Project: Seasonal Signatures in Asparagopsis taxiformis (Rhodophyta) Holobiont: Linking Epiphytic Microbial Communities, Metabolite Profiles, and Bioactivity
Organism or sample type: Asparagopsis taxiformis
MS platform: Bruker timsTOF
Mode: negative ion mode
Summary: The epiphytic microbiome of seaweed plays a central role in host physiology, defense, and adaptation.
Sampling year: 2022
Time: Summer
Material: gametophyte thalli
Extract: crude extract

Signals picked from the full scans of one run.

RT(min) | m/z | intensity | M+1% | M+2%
6.71 | 350.234 | 1.6e3 | - | -
6.73 | 716.465 | 4.2e3 | - | -
6.73 | 718.463 | 3.7e3 | - | -
6.73 | 714.466 | 2.8e3 | - | -
6.73 | 174.841 | 1.9e3 | - | -
6.75 | 216.892 | 3.7e3 | - | -
6.75 | 122.968 | 3.2e3 | - | -
6.75 | 172.942 | 1.3e3 | - | -
6.75 | 312.824 | 1.1e3 | - | -
6.76 | 263.133 | 4.0e3 | - | -
6.76 | 514.683 | 4.0e3 | - | -
6.76 | 269.213 | 2.9e3 | - | -
6.76 | 208.829 | 2.8e3 | - | -
6.76 | 553.270 | 1.4e3 | - | -
6.78 | 512.684 | 4.5e3 | - | -
6.78 | 510.687 | 3.8e3 | - | -
6.80 | 296.761 | 1.4e3 | - | -
6.82 | 767.408 | 5.0e3 | 42 | -
6.82 | 539.272 | 3.5e3 | - | -
6.82 | 422.658 | 3.4e3 | - | -
6.82 | 395.244 | 3.1e3 | - | -
6.82 | 561.254 | 3.0e3 | - | -
6.82 | 211.134 | 1.9e3 | - | -
6.82 | 276.800 | 1.7e3 | - | -
6.84 | 136.878 | 1.2e3 | - | -
6.86 | 154.931 | 1.5e3 | - | -
6.88 | 594.964 | 5.6e3 | - | -
6.88 | 170.845 | 1.8e3 | - | -
6.90 | 332.728 | 4.5e3 | - | -
6.90 | 276.141 | 2.9e3 | - | -
6.90 | 140.978 | 1.4e3 | - | -
6.92 | 334.726 | 4.4e3 | - | -
6.92 | 351.161 | 1.8e3 | - | -
6.94 | 563.270 | 4.8e3 | - | -
6.94 | 466.648 | 4.7e3 | - | -
6.94 | 464.650 | 2.4e3 | - | -
6.94 | 468.646 | 2.2e3 | - | -
6.94 | 293.212 | 1.9e3 | - | -
6.96 | 351.221 | 2.8e3 | - | -
6.96 | 727.359 | 1.8e3 | - | -
6.96 | 319.228 | 1.5e3 | - | -
6.98 | 424.736 | 2.5e3 | - | -
6.98 | 318.219 | 2.5e3 | - | -
6.98 | 422.738 | 2.0e3 | - | -
7.00 | 699.327 | 4.6e3 | - | -
7.00 | 297.244 | 2.3e3 | - | -
7.00 | 750.906 | 1.7e3 | - | -
7.03 | 305.216 | 4.7e3 | - | -
7.03 | 344.828 | 4.5e3 | - | -
7.03 | 283.149 | 4.0e3 | - | -
7.03 | 639.242 | 3.3e3 | - | -
7.03 | 637.288 | 2.6e3 | - | -
7.05 | 715.142 | 2.0e3 | - | -
7.05 | 462.731 | 2.0e3 | - | -
7.07 | 337.983 | 4.3e3 | - | -
7.07 | 338.982 | 3.6e3 | - | -
7.07 | 707.292 | 3.2e3 | - | -
7.09 | 274.181 | 2.6e3 | - | -
7.09 | 230.811 | 1.2e3 | - | -
7.12 | 180.842 | 3.2e3 | - | -
7.12 | 178.844 | 3.1e3 | - | -
7.12 | 725.341 | 2.4e3 | - | -
7.12 | 618.674 | 2.2e3 | - | -
7.14 | 282.159 | 2.0e3 | - | -
7.14 | 701.298 | 2.0e3 | - | -
7.16 | 751.357 | 2.2e3 | - | -
7.16 | 683.333 | 1.6e3 | - | -
7.18 | 438.814 | 1.8e3 | - | -
7.20 | 591.301 | 4.0e3 | - | -
7.20 | 235.134 | 1.9e3 | - | -
7.20 | 172.941 | 1.5e3 | - | -
7.20 | 136.892 | 1.4e3 | - | -
7.20 | 440.811 | 1.3e3 | - | -
7.23 | 688.544 | 5.0e3 | - | -
7.23 | 686.547 | 3.7e3 | - | -
7.23 | 690.544 | 3.7e3 | - | -
7.23 | 328.881 | 1.9e3 | - | -
7.25 | 242.790 | 5.0e3 | - | -
7.25 | 295.228 | 3.0e3 | - | -
7.25 | 422.906 | 2.9e3 | - | -
7.25 | 441.253 | 2.6e3 | - | -
7.25 | 420.907 | 2.3e3 | - | -
7.27 | 126.936 | 4.5e3 | - | -
7.27 | 240.792 | 4.2e3 | - | -
7.27 | 319.230 | 2.6e3 | - | -
7.29 | 128.933 | 3.4e3 | - | -
7.29 | 509.289 | 2.6e3 | - | -
7.30 | 114.934 | 1.8e3 | - | -
7.32 | 579.294 | 4.1e3 | - | -
7.32 | 500.279 | 1.9e3 | - | -
7.32 | 299.260 | 1.8e3 | - | -
7.32 | 383.244 | 1.6e3 | - | -
7.34 | 681.353 | 2.6e3 | - | -
7.34 | 520.737 | 2.0e3 | - | -
7.34 | 258.844 | 1.2e3 | - | -
7.36 | 561.010 | 1.7e3 | - | -
7.36 | 276.800 | 1.4e3 | - | -
7.36 | 559.013 | 1.2e3 | - | -
7.38 | 707.332 | 2.9e3 | - | -
7.38 | 485.281 | 2.8e3 | - | -
7.38 | 522.735 | 1.5e3 | - | -
7.40 | 225.186 | 4.4e3 | - | -
7.40 | 699.381 | 3.5e3 | - | -
7.40 | 697.342 | 2.6e3 | - | -
7.42 | 608.996 | 2.0e3 | - | -
7.42 | 518.739 | 1.8e3 | - | -
7.42 | 688.921 | 1.3e3 | - | -
7.44 | 291.165 | 4.9e3 | - | -
7.44 | 683.331 | 2.9e3 | - | -
7.46 | 679.338 | 3.6e3 | - | -
7.46 | 244.200 | 1.3e3 | - | -
7.46 | 642.975 | 1.2e3 | - | -
7.48 | 653.305 | 3.0e3 | - | -
7.48 | 817.286 | 2.5e3 | - | -
7.48 | 447.141 | 2.1e3 | - | -
7.48 | 457.741 | 2.0e3 | - | -
7.48 | 497.304 | 1.3e3 | - | -
7.50 | 452.279 | 4.2e3 | - | -
7.50 | 583.317 | 3.5e3 | - | -
7.50 | 517.387 | 3.0e3 | - | -
7.50 | 595.045 | 2.5e3 | - | -
7.50 | 267.234 | 1.5e3 | - | -
7.52 | 501.391 | 4.6e3 | - | -
7.52 | 396.312 | 3.0e3 | - | -
7.52 | 441.369 | 2.6e3 | - | -
7.52 | 455.386 | 2.4e3 | - | -
7.52 | 313.239 | 1.8e3 | - | -
7.52 | 418.294 | 1.5e3 | - | -
7.54 | 799.388 | 3.6e3 | - | -
7.56 | 705.353 | 5.3e3 | 38 | -
7.56 | 354.302 | 4.7e3 | - | -
7.56 | 307.195 | 1.2e3 | - | -
7.58 | 645.342 | 2.3e3 | - | -
7.58 | 867.269 | 2.1e3 | - | -
7.60 | 369.301 | 2.5e3 | - | -
7.60 | 657.386 | 1.9e3 | - | -
7.60 | 419.152 | 1.6e3 | - | -
7.62 | 722.884 | 1.2e3 | - | -
7.63 | 297.244 | 4.6e3 | - | -
7.63 | 701.299 | 3.9e3 | - | -
7.63 | 703.296 | 2.1e3 | - | -
7.65 | 563.026 | 2.1e3 | - | -
7.65 | 561.028 | 2.0e3 | - | -
7.65 | 662.152 | 1.9e3 | - | -
7.65 | 367.163 | 1.3e3 | - | -
7.67 | 393.265 | 3.2e3 | - | -
7.70 | 371.317 | 2.1e3 | - | -
7.70 | 380.318 | 2.1e3 | - | -
7.70 | 647.357 | 1.4e3 | - | -
7.72 | 236.106 | 1.2e3 | - | -
7.74 | 768.871 | 5.6e3 | - | -
7.74 | 770.869 | 4.5e3 | - | -
7.74 | 425.259 | 3.5e3 | - | -
7.74 | 513.336 | 1.7e3 | - | -
7.74 | 764.219 | 1.5e3 | - | -
7.76 | 799.373 | 3.5e3 | - | -
7.76 | 362.223 | 2.7e3 | - | -
7.77 | 471.757 | 1.2e3 | - | -
7.79 | 469.285 | 2.4e3 | - | -
7.79 | 690.937 | 2.0e3 | - | -
7.79 | 688.941 | 1.5e3 | - | -
7.79 | 725.452 | 1.2e3 | - | -
7.81 | 263.166 | 3.5e3 | - | -
7.81 | 357.254 | 2.6e3 | - | -
7.81 | 644.990 | 2.0e3 | - | -
7.81 | 309.244 | 1.3e3 | - | -
7.81 | 736.926 | 1.3e3 | - | -
7.83 | 646.988 | 1.4e3 | - | -
7.85 | 811.434 | 3.1e3 | - | -
7.85 | 333.244 | 2.1e3 | - | -
7.85 | 276.800 | 1.5e3 | - | -
7.85 | 122.967 | 1.3e3 | - | -
7.87 | 580.362 | 3.8e3 | - | -
7.89 | 369.231 | 4.6e3 | 38 | -
7.89 | 517.285 | 2.7e3 | - | -
7.89 | 540.366 | 2.3e3 | - | -
7.89 | 739.466 | 1.9e3 | - | -
7.93 | 327.291 | 3.4e3 | - | -
7.93 | 839.420 | 2.6e3 | - | -
7.93 | 759.400 | 2.5e3 | - | -
7.93 | 504.309 | 1.3e3 | - | -
7.95 | 617.355 | 2.2e3 | - | -
7.97 | 240.793 | 4.1e3 | - | -
7.97 | 463.298 | 1.7e3 | - | -
7.97 | 409.296 | 1.7e3 | - | -
7.99 | 495.325 | 4.4e3 | - | -
7.99 | 557.496 | 1.9e3 | - | -
7.99 | 887.481 | 1.9e3 | - | -
7.99 | 383.175 | 1.7e3 | - | -
8.02 | 513.305 | 5.3e3 | - | -
8.02 | 490.827 | 3.3e3 | - | -
8.02 | 492.824 | 2.3e3 | - | -
8.02 | 903.478 | 2.0e3 | - | -
8.02 | 563.233 | 1.9e3 | - | -
8.02 | 488.830 | 1.9e3 | - | -
8.02 | 561.236 | 1.9e3 | - | -
8.04 | 661.418 | 2.4e3 | - | -
8.04 | 459.315 | 2.2e3 | - | -
8.04 | 885.467 | 1.8e3 | - | -
8.04 | 257.213 | 1.6e3 | - | -
